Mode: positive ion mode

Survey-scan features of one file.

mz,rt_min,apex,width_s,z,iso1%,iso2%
618.428,14.29,1.9e1,3,-,-,-
384.689,14.29,1.9e1,4,-,-,-
271.192,14.29,1.8e1,5,-,-,-
533.379,14.29,1.4e1,5,-,-,-
560.513,14.29,8.1e0,5,-,-,-
243.882,14.30,5.7e1,4,-,-,-
580.567,14.30,1.5e1,3,-,-,-
615.402,14.31,4.9e1,4,-,-,-
355.282,14.31,2.4e1,6,-,-,-
616.405,14.32,6.1e1,6,-,-,-
263.233,14.32,2.7e1,4,-,-,-
114.014,14.32,1.2e1,19,-,-,-
100.012,14.33,2.5e1,27,-,-,-
571.462,14.33,1.2e1,6,-,-,-
564.535,14.33,1.1e1,5,-,-,-
182.960,14.34,3.8e1,7,-,-,-
566.552,14.34,1.3e1,3,-,-,-
399.293,14.34,1.0e1,4,-,-,-
606.604,14.34,1.0e1,5,-,-,-
443.341,14.34,9.1e0,5,-,-,-
165.990,14.35,1.9e1,7,-,-,-
215.894,14.35,1.1e1,4,-,-,-
478.436,14.35,9.1e0,3,-,-,-
102.089,14.35,9.1e0,4,-,-,-
466.425,14.36,1.9e1,3,-,-,-
452.413,14.36,1.9e1,5,-,-,-
158.971,14.36,1.6e1,6,-,-,-
101.070,14.37,2.9e1,18,-,-,-
137.968,14.37,1.5e1,8,-,-,-
548.504,14.37,1.3e1,4,-,-,-
144.982,14.38,2.3e1,3,-,-,-
524.519,14.38,1.9e1,3,-,-,-
504.456,14.38,1.0e1,4,-,-,-
493.466,14.38,8.1e0,4,-,-,-
637.637,14.38,7.1e0,4,-,-,-
145.956,14.38,2.6e1,8,-,-,-
490.448,14.38,1.1e1,10,-,-,-
564.547,14.39,1.7e1,4,-,-,-
101.506,14.40,1.4e1,3,-,-,-
596.610,14.40,1.2e1,4,-,-,-
582.579,14.40,1.0e1,3,-,-,-
241.883,14.41,2.1e1,5,-,-,-
182.188,14.41,1.4e1,7,-,-,-
548.517,14.41,1.3e1,6,-,-,-
492.460,14.41,1.3e1,3,-,-,-
532.481,14.41,1.2e1,4,-,-,-
125.971,14.41,1.0e1,10,-,-,-
577.545,14.41,9.1e0,6,-,-,-
422.380,14.42,2.6e1,3,-,-,-
520.483,14.42,1.6e1,8,-,-,-
602.555,14.42,1.0e1,6,-,-,-
454.441,14.43,1.5e1,12,-,-,-
594.601,14.43,1.0e1,5,-,-,-
113.015,14.44,3.7e1,82,-,-,-
186.977,14.44,3.6e1,6,-,-,-
536.516,14.44,1.1e1,5,-,-,-
101.959,14.44,7.1e0,9,-,-,-
378.349,14.44,1.6e1,6,-,-,-
466.406,14.44,1.5e1,6,-,-,-
588.540,14.44,1.3e1,4,-,-,-
244.880,14.45,1.6e1,4,-,-,-
490.432,14.45,9.1e0,5,-,-,-
674.652,14.46,8.6e0,3,-,-,-
644.602,14.46,8.1e0,4,-,-,-
465.262,14.47,4.7e1,10,-,-,-
478.437,14.47,1.4e1,5,-,-,-
592.580,14.47,1.2e1,5,-,-,-
128.951,14.47,1.0e1,5,-,-,-
142.987,14.48,2.3e1,6,-,-,-
223.992,14.48,2.2e1,9,-,-,-
618.582,14.48,1.5e1,5,-,-,-
622.636,14.48,1.3e1,4,-,-,-
101.011,14.48,1.2e1,5,-,-,-
311.253,14.49,1.9e1,4,-,-,-
137.968,14.49,1.2e1,2,-,-,-
568.584,14.49,1.0e1,3,-,-,-
610.627,14.49,8.1e0,4,-,-,-
480.451,14.49,2.1e1,4,-,-,-
377.319,14.49,9.1e0,10,-,-,-
158.986,14.50,8.2e0,6,-,-,-
186.983,14.51,3.2e1,6,-,-,-
646.612,14.51,1.3e1,3,-,-,-
293.884,14.51,7.1e0,8,-,-,-
594.591,14.52,1.7e1,3,-,-,-
590.547,14.52,1.7e1,5,-,-,-
632.609,14.52,1.3e1,5,-,-,-
526.532,14.52,1.2e1,10,-,-,-
541.191,14.52,8.1e0,5,-,-,-
114.017,14.53,1.3e1,4,-,-,-
621.621,14.53,8.1e0,3,-,-,-
165.992,14.54,2.0e1,4,-,-,-
604.568,14.54,1.8e1,4,-,-,-
580.572,14.54,1.8e1,5,-,-,-
144.984,14.55,1.9e1,4,-,-,-
552.554,14.55,1.5e1,4,-,-,-
548.499,14.55,1.5e1,6,1,40,-
338.335,14.55,1.2e1,9,-,-,-
101.005,14.55,1.0e1,4,-,-,-
562.522,14.57,1.5e1,4,-,-,-
117.957,14.57,9.4e0,6,-,-,-
